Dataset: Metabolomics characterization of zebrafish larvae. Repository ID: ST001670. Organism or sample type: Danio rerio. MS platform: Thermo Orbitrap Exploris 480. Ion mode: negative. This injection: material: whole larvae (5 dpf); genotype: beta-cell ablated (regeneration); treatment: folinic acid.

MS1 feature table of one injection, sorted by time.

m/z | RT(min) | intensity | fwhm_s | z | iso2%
101.024 | 11.86 | 1.6e5 | 4 | - | -
112.986 | 11.89 | 3.3e5 | 4 | 1 | -
117.929 | 11.94 | 7.1e4 | 77 | - | -
121.029 | 11.95 | 3.2e5 | 4 | - | -
112.986 | 11.99 | 3.2e5 | 13 | - | -
272.883 | 11.99 | 2.7e5 | 76 | - | -
85.004 | 12.01 | 3.9e5 | 12 | - | -
195.906 | 12.01 | 2.2e5 | 79 | - | -
196.903 | 12.01 | 8.4e4 | 40 | - | -
91.030 | 12.02 | 5.9e4 | 21 | - | -
314.930 | 12.02 | 5.7e4 | 80 | - | -
236.953 | 12.05 | 2.9e5 | 94 | - | -
85.004 | 12.10 | 3.7e5 | 5 | - | -
98.972 | 12.10 | 6.6e4 | 89 | - | -
202.091 | 12.11 | 6.3e4 | 18 | - | -
96.970 | 12.12 | 4.9e5 | 13 | - | -
121.029 | 12.13 | 3.5e5 | 24 | - | -
129.056 | 12.13 | 9.1e4 | 148 | - | -
101.024 | 12.15 | 1.8e5 | 18 | - | -
120.032 | 12.18 | 2.3e5 | 12 | - | -
97.041 | 12.18 | 9.7e4 | 23 | - | -
215.960 | 12.19 | 1.2e5 | 12 | - | -
174.992 | 12.19 | 9.8e4 | 63 | - | -
127.001 | 12.21 | 5.5e5 | 118 | - | -
115.040 | 12.21 | 1.6e5 | 109 | - | -
232.975 | 12.21 | 1.4e5 | 11 | - | -
223.020 | 12.22 | 1.1e5 | 147 | - | -
89.024 | 12.23 | 1.6e5 | 84 | - | -
112.986 | 12.24 | 2.8e5 | 16 | - | -
105.019 | 12.24 | 1.3e5 | 148 | - | -
85.004 | 12.25 | 3.6e5 | 12 | - | -
120.032 | 12.27 | 1.9e5 | 3 | - | -
75.009 | 12.27 | 1.1e5 | 83 | - | -
101.024 | 12.28 | 1.8e5 | 20 | 1 | -
89.024 | 12.29 | 1.7e5 | 10 | - | -
202.089 | 12.32 | 8.3e4 | 23 | - | -
305.024 | 12.32 | 7.3e4 | 13 | - | -
120.032 | 12.33 | 2.1e5 | 5 | - | -
143.071 | 12.35 | 7.0e4 | 147 | - | -
176.936 | 12.37 | 2.7e5 | 57 | - | -
185.043 | 12.37 | 5.9e4 | 69 | - | -
85.004 | 12.38 | 3.2e5 | 10 | 1 | -
116.929 | 12.41 | 2.1e5 | 10 | - | -
111.020 | 12.45 | 6.5e4 | 118 | - | -
89.024 | 12.46 | 1.6e5 | 33 | - | -
116.929 | 12.49 | 2.4e5 | 4 | - | -
232.979 | 12.49 | 6.6e4 | 27 | - | -
85.004 | 12.53 | 2.4e5 | 4 | - | -
120.032 | 12.54 | 2.3e5 | 15 | - | -
126.965 | 12.56 | 4.5e5 | 39 | - | -
202.091 | 12.56 | 7.6e4 | 26 | - | -
87.009 | 12.59 | 9.9e4 | 68 | - | -
97.041 | 12.59 | 7.3e4 | 32 | - | -
116.929 | 12.60 | 2.7e5 | 6 | - | -
162.893 | 12.65 | 2.0e5 | 42 | - | -
171.103 | 12.65 | 1.1e5 | 146 | - | -
116.929 | 12.66 | 2.9e5 | 5 | - | -
101.024 | 12.66 | 1.7e5 | 27 | - | -
93.021 | 12.66 | 1.1e5 | 28 | - | -
111.020 | 12.66 | 6.0e4 | 29 | - | -
164.896 | 12.67 | 8.2e4 | 41 | - | -
91.004 | 12.67 | 6.7e4 | 60 | - | -
202.987 | 12.69 | 4.3e5 | 57 | 1 | -
239.871 | 12.70 | 2.1e5 | 39 | - | -
160.893 | 12.70 | 1.5e5 | 41 | - | -
127.001 | 12.71 | 4.2e5 | 4 | - | -
238.870 | 12.71 | 3.7e5 | 39 | - | -
83.025 | 12.71 | 1.2e5 | 99 | - | -
156.895 | 12.71 | 1.2e5 | 42 | - | -
234.976 | 12.71 | 6.5e4 | 55 | - | -
299.006 | 12.72 | 9.6e4 | 60 | - | -
127.001 | 12.76 | 4.4e5 | 16 | - | -
112.986 | 12.77 | 2.9e5 | 10 | - | -
120.032 | 12.78 | 2.3e5 | 27 | - | -
135.045 | 12.82 | 7.6e4 | 138 | - | -
192.911 | 12.83 | 6.5e4 | 22 | - | -
143.916 | 12.85 | 2.8e5 | 43 | - | -
196.903 | 12.85 | 7.3e4 | 18 | - | -
195.906 | 12.88 | 1.8e5 | 28 | - | -
169.995 | 12.88 | 9.6e4 | 34 | - | -
117.929 | 12.88 | 5.8e4 | 21 | - | -
116.929 | 12.89 | 4.3e5 | 17 | - | -
234.872 | 12.89 | 3.1e5 | 39 | - | -
85.004 | 12.89 | 2.3e5 | 7 | - | -
158.939 | 12.89 | 1.2e5 | 21 | - | -
184.010 | 12.91 | 5.6e5 | 51 | 1 | 19
240.871 | 12.91 | 5.4e5 | 39 | - | -
187.010 | 12.91 | 4.7e5 | 26 | 1 | -
237.871 | 12.91 | 3.6e5 | 39 | - | -
112.986 | 12.91 | 2.6e5 | 10 | - | -
242.873 | 12.91 | 2.1e5 | 40 | - | -
236.870 | 12.91 | 1.9e5 | 41 | - | -
159.894 | 12.91 | 1.3e5 | 41 | - | -
273.891 | 12.91 | 1.2e5 | 22 | - | -
283.029 | 12.91 | 9.7e4 | 27 | - | -
158.893 | 12.91 | 7.4e4 | 41 | - | -
235.974 | 12.91 | 5.7e4 | 38 | - | -
157.087 | 12.92 | 1.1e5 | 147 | - | -
161.894 | 12.93 | 9.0e4 | 41 | - | -
185.963 | 12.96 | 9.5e4 | 25 | - | -
189.008 | 12.96 | 7.4e4 | 24 | - | -
236.992 | 12.97 | 1.1e5 | 24 | - | -
236.953 | 12.99 | 1.7e5 | 22 | - | -
80.002 | 12.99 | 7.3e4 | 40 | - | -
120.032 | 13.09 | 1.8e5 | 7 | - | -
126.965 | 13.15 | 4.4e5 | 17 | - | -
120.032 | 13.19 | 1.9e5 | 6 | - | -
126.965 | 13.33 | 4.3e5 | 5 | - | -
126.965 | 13.44 | 4.1e5 | 4 | - | -
93.021 | 13.44 | 1.1e5 | 17 | - | -
126.965 | 13.48 | 3.8e5 | 7 | - | -
126.965 | 13.65 | 3.5e5 | 10 | - | -
120.032 | 13.66 | 1.7e5 | 8 | - | -
120.032 | 13.92 | 2.2e5 | 5 | - | -
93.021 | 13.94 | 8.9e4 | 5 | - | -
126.965 | 13.96 | 3.0e5 | 7 | - | -
120.032 | 13.96 | 1.8e5 | 19 | - | -
93.021 | 14.30 | 1.1e5 | 10 | - | -
93.021 | 14.38 | 8.1e4 | 3 | - | -
120.032 | 14.39 | 1.7e5 | 10 | - | -
120.032 | 14.44 | 1.8e5 | 4 | - | -
93.021 | 14.44 | 9.9e4 | 6 | - | -
120.032 | 14.52 | 1.9e5 | 6 | - | -
126.965 | 14.59 | 3.1e5 | 13 | - | -
93.021 | 14.59 | 8.4e4 | 7 | - | -
120.032 | 14.65 | 1.7e5 | 9 | - | -
126.965 | 14.85 | 3.2e5 | 7 | - | -
120.032 | 14.85 | 2.2e5 | 8 | - | -
93.021 | 14.85 | 1.2e5 | 8 | - | -
93.021 | 14.90 | 8.8e4 | 8 | - | -
126.965 | 15.01 | 4.2e5 | 15 | - | -
93.021 | 15.01 | 9.9e4 | 8 | - | -
126.965 | 15.15 | 3.2e5 | 4 | - | -
120.032 | 15.18 | 1.8e5 | 8 | - | -
93.021 | 15.18 | 8.1e4 | 5 | - | -
126.965 | 15.28 | 3.3e5 | 7 | - | -
126.965 | 15.44 | 4.0e5 | 11 | - | -
120.032 | 15.44 | 1.8e5 | 13 | - | -
93.021 | 15.52 | 1.0e5 | 20 | - | -
126.965 | 15.60 | 3.9e5 | 12 | - | -
120.032 | 15.67 | 1.8e5 | 8 | - | -
93.021 | 15.70 | 9.8e4 | 15 | - | -
93.021 | 15.93 | 8.8e4 | 3 | - | -
126.965 | 15.94 | 4.1e5 | 16 | - | -
120.032 | 15.94 | 1.9e5 | 10 | - | -
126.965 | 16.01 | 4.7e5 | 8 | - | -
93.021 | 16.01 | 1.2e5 | 18 | - | -
80.002 | 16.01 | 5.9e4 | 134 | - | -
120.032 | 16.09 | 2.1e5 | 13 | - | -
126.965 | 16.18 | 4.6e5 | 9 | - | -
120.032 | 16.53 | 1.7e5 | 5 | - | -
93.021 | 16.54 | 1.2e5 | 22 | - | -
126.965 | 16.60 | 4.5e5 | 6 | - | -
126.965 | 16.77 | 4.5e5 | 11 | - | -
120.032 | 16.77 | 1.8e5 | 16 | - | -
93.021 | 16.92 | 8.7e4 | 8 | - | -
126.965 | 16.94 | 4.3e5 | 10 | - | -
